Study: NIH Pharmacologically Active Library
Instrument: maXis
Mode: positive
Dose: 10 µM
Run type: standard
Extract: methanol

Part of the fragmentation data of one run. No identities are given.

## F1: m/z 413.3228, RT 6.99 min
strong (>30%): 413.3210
medium (5-30%): 121.0669 124.1191 184.8742 211.0933 217.1043 270.2192 277.1703 295.1855 299.1175 299.2415 315.1904 332.1989 341.1647 345.7683 358.1727 368.0222 372.1692 373.2374 375.2049 394.3502 396.3686

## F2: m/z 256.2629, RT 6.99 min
strong (>30%): 93.0505 102.0912 132.9639 142.0917 143.0790 147.1131 149.9463 157.9747 159.9723 160.1184 160.9834 172.0937 177.9711 178.0800 184.1145 191.9996 198.0927 199.1346 226.1264 227.1065 239.1582 256.2616

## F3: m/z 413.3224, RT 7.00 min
strong (>30%): 413.3211
medium (5-30%): 93.0677 128.9483 149.1308 176.8813 184.1144 189.0242 199.0996 204.0022 219.1797 235.2282 236.1479 263.9541 270.1667 301.1380 307.3070 309.0961 309.2256 328.1444 344.1341 403.2295 411.3839

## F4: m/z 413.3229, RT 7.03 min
strong (>30%): 413.3202
medium (5-30%): 119.0859 134.0909 147.1130 154.9794 165.0673 183.0976 191.1758 217.0954 240.0084 250.9128 266.0311 268.8173 274.1299 283.2172 287.1971 300.2269 303.0615 376.3237 401.1299 410.3911 410.4008

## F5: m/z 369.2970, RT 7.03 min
strong (>30%): 369.2968
medium (5-30%): 129.9084 133.0717 152.1061 170.0942 174.9910 178.1197 184.8849 192.2009 201.8615 211.0961 212.1385 212.8929 229.0720 251.8879 284.0418 309.2011 311.3222 327.2869 340.2351 353.1950
weak (<5%): 244.1675

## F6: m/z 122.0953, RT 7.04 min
strong (>30%): 106.0622 107.0675 107.0816 108.0718 122.0933

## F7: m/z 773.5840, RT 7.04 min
strong (>30%): 219.1733 246.1777 303.1724 391.1864 771.5587 773.5822
medium (5-30%): 92.9794 129.0500 164.9829 179.9921 204.1586 220.1744 240.1626 298.1131 325.2556 363.2304 554.2578 565.4049 567.4164 573.5317 602.6694 748.7371

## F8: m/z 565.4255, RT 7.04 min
strong (>30%): 177.0905 191.0988 226.9471 227.8987 230.0944 232.9352 245.1669 255.1458 268.0770 273.2903 293.1508 378.9345 387.1617 422.2376 450.2496 521.4369 523.3885 525.3758 528.3866 563.2570 563.3755 563.5417

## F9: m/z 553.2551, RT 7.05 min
strong (>30%): 553.2512
medium (5-30%): 109.0716 119.0995 133.0994 209.0394 244.1055 286.8533 313.1792 314.1740 327.1533 419.1824 551.4240
weak (<5%): 100.9311 107.0954 207.0327 243.9376 266.9963 274.2027 291.0284 356.0815 524.2428 551.4783

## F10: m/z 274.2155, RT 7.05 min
strong (>30%): 258.1821 259.1883 274.2142
medium (5-30%): 174.0900 203.1305 229.1611 243.1561 244.1684 245.1710 260.1951
weak (<5%): 143.8434 151.1797 152.0964 176.1357 184.1053 184.1213 189.1461 202.1315 217.1517 231.1590 245.0268 258.0826

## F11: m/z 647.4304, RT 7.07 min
strong (>30%): 647.4318
medium (5-30%): 116.1101 176.1357 219.0002 260.1010 289.0690 291.1166 297.1381 300.8655 303.1241 362.8818 381.1698 394.8169 425.3027 437.9228 517.3367 601.4148 602.4354 604.7239 605.2918 644.3935 645.9203

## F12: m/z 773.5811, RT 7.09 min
strong (>30%): 219.1723 221.1779 509.3464 771.5708 773.5820
medium (5-30%): 117.0880 180.9977 182.8985 220.1624 302.1962 302.3207 303.1657 345.7906 489.1998 498.7906 507.3172 511.2476 537.3926 716.3202 734.0184 748.1496 771.4634

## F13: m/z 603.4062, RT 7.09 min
strong (>30%): 603.4066
medium (5-30%): 175.1308 183.0601 197.0046 212.0140 254.8314 333.1501 353.3674 373.3029 375.2629 389.8966 406.8311 421.3550 437.1984 464.7886 482.3650 524.4460 539.1983 559.3918 561.7576 563.4099 600.4097

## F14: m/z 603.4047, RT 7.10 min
strong (>30%): 603.4036
medium (5-30%): 133.0879 233.0173 239.2074 254.1994 300.1365 309.1138 309.3133 331.1997 342.2170 347.7846 381.2940 399.1076 403.8134 408.0844 408.3177 479.3139 483.3838 486.3027 537.4062 567.0201 579.2136

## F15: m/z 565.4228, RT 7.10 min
strong (>30%): 160.1284 172.0963 220.9928 301.2211 311.2978 324.2764 371.1523 455.2770 480.8054 481.8228 490.3228 498.2837 563.3797 565.4271
medium (5-30%): 105.0720 224.0272 281.1710 338.0176 369.2413 467.2547 534.6505 563.7215

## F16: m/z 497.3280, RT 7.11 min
strong (>30%): 126.0514 151.1014 171.1107 173.0560 187.1490 197.0631 226.0276 226.9532 227.1392 248.1774 265.1067 268.1227 273.0831 284.7905 311.2943 313.1700 328.2491 355.1843 411.2471 412.2485 455.3279 478.4341

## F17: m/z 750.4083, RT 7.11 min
strong (>30%): 709.3730 710.3795 711.3813 712.3859
medium (5-30%): 100.0272 152.1455 177.0879 184.8904 253.1120 274.9579 287.1938 293.2088 296.8636 313.1231 349.1073 391.2732 506.9315 522.2510 553.3868 603.8185 693.3612 709.9628

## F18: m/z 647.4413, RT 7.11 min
strong (>30%): 133.0649 267.1491 291.1131 298.0651 397.7409 568.2389 569.2737 617.8035 644.4387 647.4343
medium (5-30%): 81.9554 176.1277 202.0935 224.9099 227.1182 252.8999 259.1644 262.8850 317.2043 429.2770 545.0745 578.3900

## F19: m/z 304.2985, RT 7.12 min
strong (>30%): 91.0611 113.0526 121.0975 162.0863 162.9897 165.9815 212.2339 216.0907 220.1443 265.9044 286.2096 302.2720
medium (5-30%): 171.1028 200.1345 213.1398 242.1098 273.1449

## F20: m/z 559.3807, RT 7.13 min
strong (>30%): 559.3789
medium (5-30%): 133.0855 150.9790 197.9666 235.1305 286.9711 289.8578 291.8878 316.1946 357.0734 408.3174 441.5369 460.2806 464.5650 476.3029 489.3094 519.3120 520.3738 556.2642 556.4017 556.4670 556.8709

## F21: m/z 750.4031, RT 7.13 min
strong (>30%): 487.1807 709.3778 710.3882 711.3863 712.3847
medium (5-30%): 189.9970 212.1443 259.1643 279.2551 351.0549 385.1513 387.2068 388.8554 388.9025 398.3085 431.1181 469.1711 555.4017 693.3536 710.1162 713.3898 746.9897

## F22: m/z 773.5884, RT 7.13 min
strong (>30%): 219.1175 219.1746 285.2675 514.3029 550.5620 773.5801
medium (5-30%): 115.0699 125.1278 129.9878 219.2386 220.1721 221.1851 323.1590 376.8257 387.2322 417.9418 511.3563 553.3806 569.3969 659.3843 662.2804 671.0478

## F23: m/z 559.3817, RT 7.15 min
strong (>30%): 559.3817
medium (5-30%): 131.0771 157.0977 160.0452 179.1812 233.0202 255.2157 273.2145 281.2376 282.2231 301.1424 315.1690 321.9007 345.2612 359.3336 429.2644 485.3986 504.1029 505.2073 518.3462 557.3970 557.4662

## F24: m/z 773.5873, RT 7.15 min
strong (>30%): 219.1742 305.1946 773.5789
medium (5-30%): 163.1077 173.1121 175.9586 229.1383 244.8459 266.9733 281.8454 313.1722 319.1461 369.2984 397.2168 410.9883 435.3478 441.2985 452.2790 494.3547 552.2211 662.4288 710.4397

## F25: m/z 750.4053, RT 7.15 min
strong (>30%): 709.3860 710.3823
medium (5-30%): 184.8876 185.8930 196.0250 209.1889 299.3721 316.1238 343.0678 372.2841 403.8812 425.1915 450.3678 507.5274 631.3964 672.9052 693.3482 694.7495 708.7166 711.3796 712.3890 713.3553

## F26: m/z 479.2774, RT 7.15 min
strong (>30%): 107.9663 130.0854 133.0763 151.0768 184.8865 215.1787 243.1266 247.1310 255.2157 311.0448 337.1105 342.3162 372.9180 396.1544 404.3293 408.1686 409.1987 409.2510 422.2048 425.8484 459.1837 479.2751

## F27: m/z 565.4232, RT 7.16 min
strong (>30%): 44.9714 202.0453 205.1523 222.1125 226.9471 255.1489 263.2787 355.2645 387.1695 389.2480 423.3957 441.2692 497.2842 509.4304 518.9763 523.3631 525.4259 527.3895 550.2818 562.4113 562.8614 563.3804

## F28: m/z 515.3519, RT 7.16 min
strong (>30%): 515.3510
medium (5-30%): 57.9279 157.0977 159.0722 181.0591 199.1445 201.1240 238.0082 238.1495 248.0393 248.1705 253.2069 300.1509 307.1151 383.1928 384.2377 426.8265 447.2769 469.3391 498.4789 509.2867 513.4119

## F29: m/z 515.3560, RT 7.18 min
strong (>30%): 109.1027 143.0185 173.9972 187.1544 211.1425 299.2036 513.3990 515.3566
medium (5-30%): 124.9943 149.1212 151.1430 203.1872 293.1918 307.1432 329.2054 331.0607 376.3276 391.8206 454.1861 457.2098 500.8773 513.5902

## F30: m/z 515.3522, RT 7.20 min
strong (>30%): 107.0871 150.0877 193.1570 194.9370 263.2466 264.1160 270.1963 276.1308 331.1476 356.2128 402.1992 408.7803 493.2271 513.3828 513.4259 515.3570
medium (5-30%): 158.9519 166.1585 175.1465 221.1319 295.2163 413.2068

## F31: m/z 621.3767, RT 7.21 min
strong (>30%): 94.0612 177.1091 206.9324 225.0382 240.9592 312.1693 313.1831 314.1925 315.0597 340.3525 358.8021 383.7894 440.2875 446.7638 465.3850 491.3149 553.3762 558.3282 583.3983 590.3127 618.4166 619.4570

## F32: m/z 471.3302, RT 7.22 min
strong (>30%): 471.3248
medium (5-30%): 106.0699 125.1255 158.0971 184.8874 191.1289 208.0273 265.8394 293.1233 293.7950 311.1429 332.1658 350.2645 353.3519 368.2586 392.2616 405.2181 414.2590 432.2343 445.3676 449.2615 468.3132

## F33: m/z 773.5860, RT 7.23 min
strong (>30%): 219.1727 220.1711 773.5754
medium (5-30%): 124.1190 149.1405 178.1222 184.8875 187.9475 241.1041 249.1375 254.8786 284.8304 305.0983 313.1872 385.1432 397.2523 509.3538 715.5178 729.0000 739.4684 771.5979 771.6698

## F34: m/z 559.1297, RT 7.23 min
strong (>30%): 83.8983 109.0984 143.0208 145.9828 159.1274 184.8821 202.1499 207.0983 222.0858 230.1939 265.2134 268.0344 316.1799 376.2076 474.3932 481.4204 515.8656 516.3314 520.3599 537.5764 557.4860 557.5518

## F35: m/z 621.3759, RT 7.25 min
strong (>30%): 94.0669 107.0726 117.0878 141.0188 195.8438 197.9749 213.1397 228.8972 248.1427 301.1275 313.1849 315.1760 340.3634 342.7987 412.0421 414.2226 472.2542 553.3937 555.4625 580.4592 587.0475 618.3869

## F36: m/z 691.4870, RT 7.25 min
strong (>30%): 553.4257 691.4930
medium (5-30%): 138.1242 158.9592 184.8842 226.9530 260.7913 291.7687 324.2797 367.2891 367.9150 389.1026 391.2847 525.2159 528.3818 553.2476 553.3670 554.3817 623.3464 689.4606 689.8579 689.9625

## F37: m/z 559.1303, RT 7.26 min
strong (>30%): 120.0898 147.1130 207.0296 267.0026 283.0409 312.2993 315.1843 354.2431 419.2734 488.3632 555.8239 556.2839 557.3500 559.1285
medium (5-30%): 92.8835 196.9289 210.0188 221.9524 227.0551 248.2117 316.1910 365.1143

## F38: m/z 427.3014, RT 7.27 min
strong (>30%): 107.1035 182.0997 189.0434 427.2992
medium (5-30%): 141.0709 144.0844 202.0736 203.1784 209.1169 222.1215 228.0278 229.1925 235.1427 240.1410 260.7142 311.2625 322.9765 325.0832 328.0218 355.2441 387.2870 398.8449

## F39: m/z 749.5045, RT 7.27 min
strong (>30%): 115.0763 184.8888 251.7426 274.1134 313.1722 523.2018 538.2091 553.3923 554.4139 578.5668 618.3673 631.4081 659.5479 693.3293 709.3765 710.3701 711.2941 711.3658 712.4838 749.4963
medium (5-30%): 181.0511 217.1047

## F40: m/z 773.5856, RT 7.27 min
strong (>30%): 219.1729 220.1720 487.7520 773.5831
medium (5-30%): 55.9172 246.1870 255.2030 279.7775 302.1647 306.1776 394.8956 402.2509 455.2793 484.0052 524.4683 540.0485 553.3807 621.4448 638.7112 677.5031 709.2678 734.2550

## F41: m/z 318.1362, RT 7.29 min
strong (>30%): 141.0197
medium (5-30%): 58.9352 70.9007 105.0674 114.0098 116.0091 120.0813 121.0996 133.0990 134.1069 141.0448 142.0245 142.8732 143.0170 144.0247 161.0952 162.0938 164.0892 171.0637 178.1229 199.1220 303.1653

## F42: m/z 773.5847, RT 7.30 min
strong (>30%): 219.1734 773.5792
medium (5-30%): 123.1165 132.9821 163.1116 203.1530 220.1778 242.0818 298.1932 303.1512 313.1721 315.0276 320.8511 332.8337 353.2135 465.3073 553.3863 567.4415 599.3851 771.4638 771.4728 771.5519

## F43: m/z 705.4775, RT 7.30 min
strong (>30%): 123.1165 702.4511 705.4673
medium (5-30%): 101.0529 158.9592 178.0134 185.1149 202.8580 231.8154 256.1067 263.9443 265.1389 300.8271 313.1705 387.8001 393.2715 481.2982 566.4178 604.4881 626.6056 701.9290 703.7019

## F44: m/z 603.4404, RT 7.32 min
strong (>30%): 603.4379
medium (5-30%): 134.0723 142.0465 191.0629 192.1456 215.1115 221.0695 275.1457 284.8036 287.1598 325.6539 329.1329 436.2992 449.4373 468.1538 517.3655 558.4733 561.4190 562.9272 564.4252 601.3516 601.5137

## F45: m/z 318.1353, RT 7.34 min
strong (>30%): 114.0097 141.0196
medium (5-30%): 71.0030 103.0557 105.0465 106.0494 115.0167 116.0073 120.0738 121.0624 127.0455 128.0615 129.0681 140.9314 141.0638 142.0300 143.0164 144.0208 162.1002 172.1276 178.1321 197.0798

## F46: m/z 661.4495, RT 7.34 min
strong (>30%): 661.4485
medium (5-30%): 147.1178 182.1132 183.1595 184.8849 265.2719 284.8474 301.1311 307.1187 315.1973 317.1119 322.1999 328.0651 360.8482 383.1172 439.1991 453.2701 495.2657 570.8511 590.3655 619.5013 659.7677

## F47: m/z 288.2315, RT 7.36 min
strong (>30%): 272.1980 273.2027 288.2311
medium (5-30%): 230.1524 243.1623 245.1725 257.1717 258.1833 274.2073
weak (<5%): 150.1291 161.0238 174.0905 185.1169 196.0752 199.8474 231.1506 232.1663 256.1682 259.1905 263.1492 264.1530 273.3290

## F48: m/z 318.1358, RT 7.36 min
strong (>30%): 141.0200
medium (5-30%): 105.0667 114.0096 116.0066 131.0871 133.0997 134.1047 135.1021 136.0873 138.0892 142.0256 143.0156 147.0720 148.1093 161.0969 178.1218 213.0701
weak (<5%): 56.9968 107.0562 110.9126 111.9211 132.0746

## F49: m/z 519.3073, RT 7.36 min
strong (>30%): 519.3051
medium (5-30%): 97.0967 121.0975 135.1138 150.1194 173.1397 217.0984 243.1352 247.8670 261.1386 280.1805 315.1549 365.0574 374.3031 382.8112 422.2539 441.2108 447.3486 463.2233 516.3976 517.3732 517.4451

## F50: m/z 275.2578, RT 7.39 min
strong (>30%): 119.0799 133.0878 144.0797 146.0935 147.0936 147.1202 155.0388 161.1197 185.1177 196.1058 199.1248 212.0196 213.0846 217.1423 220.1118 231.2128 244.1659 247.1373 255.1839 260.2227 261.1450 273.1586

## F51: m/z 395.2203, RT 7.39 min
strong (>30%): 114.0920 122.9761 138.9770 152.9939 159.0106 170.9948 172.1029 174.9919 175.0138 184.9849 189.0023 284.2920
medium (5-30%): 60.0638 112.9849 130.9973 141.9778 156.9795 163.0074 172.9945 185.9772 203.0197 285.1733

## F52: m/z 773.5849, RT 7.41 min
strong (>30%): 219.1710 773.5858
medium (5-30%): 133.9875 153.0381 163.1069 189.8299 197.0130 226.9474 250.1821 274.8062 301.1418 302.0782 397.2054 437.1943 453.7624 490.3011 496.2946 510.3210 547.8666 627.4190 640.4285 771.4778

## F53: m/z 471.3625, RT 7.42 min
strong (>30%): 250.0618 306.1243 362.1840 471.3663
medium (5-30%): 129.9834 138.9139 147.1239 173.1215 218.1028 219.1770 230.2034 230.8138 251.0625 296.8741 301.1660 339.0983 363.1902 368.3624 371.2445 376.1773 428.2758 468.4648

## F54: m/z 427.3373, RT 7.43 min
strong (>30%): 427.3369
medium (5-30%): 109.1069 121.0253 121.0976 137.0947 139.1180 149.1334 204.9844 212.1995 223.0482 258.1433 264.1549 341.1649 342.2171 352.7728 355.2557 369.3485 387.2600 410.4281 425.2617 425.3218 425.3972

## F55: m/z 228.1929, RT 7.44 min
strong (>30%): 105.0679 107.0831 116.9265 123.1189 130.9747 135.0769 171.1047 172.0998 174.0840 174.1286 182.0811 183.1005 196.0865 206.9754 210.1257 226.1654
medium (5-30%): 149.1480 158.0924 185.0989 213.7798

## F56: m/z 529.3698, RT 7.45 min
strong (>30%): 529.3687
medium (5-30%): 106.9985 109.1047 122.1071 175.0673 179.1704 181.8661 197.0490 197.1076 201.1635 202.1584 221.1228 230.1999 241.1412 258.8950 269.9049 281.1073 281.2074 285.2404 295.2639 346.2418 491.3762

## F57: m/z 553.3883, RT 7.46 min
strong (>30%): 551.3386
medium (5-30%): 175.9797 261.1771 269.1011 282.1261 302.1680 314.1908 331.0759 351.1852 394.0613 401.3250 411.9531 417.2989 425.3185 439.4187 495.3551 549.5254 550.4403 550.6152 551.4265 551.4763 551.6176

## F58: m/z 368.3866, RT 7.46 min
strong (>30%): 114.0898 130.1559 130.1739 130.9950 181.0965 197.1188 214.9539 228.1329 250.1156 256.0430 256.2611 293.1676 296.1401 312.3260 313.2108 368.3853
medium (5-30%): 121.1040 184.8875 211.1509 238.2507 239.2226 336.1755

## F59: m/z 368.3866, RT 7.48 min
strong (>30%): 188.8846 189.1664 221.0991 312.3261 313.3411 368.3884
medium (5-30%): 100.0311 102.0900 129.1336 130.1742 131.1626 149.1113 193.1539 202.1612 206.9693 238.2507 259.1096 324.3226 325.1799 340.3119 344.1523 366.3702

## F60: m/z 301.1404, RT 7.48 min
strong (>30%): 91.0567 107.0849 111.1160 119.9131 146.0934 148.1043 150.1412 176.9818 182.1008 184.1061 190.1176 198.1233 204.1641 216.1391 230.1463 231.1612 233.1446 238.0695 246.1830 285.1956 288.1589 299.2090
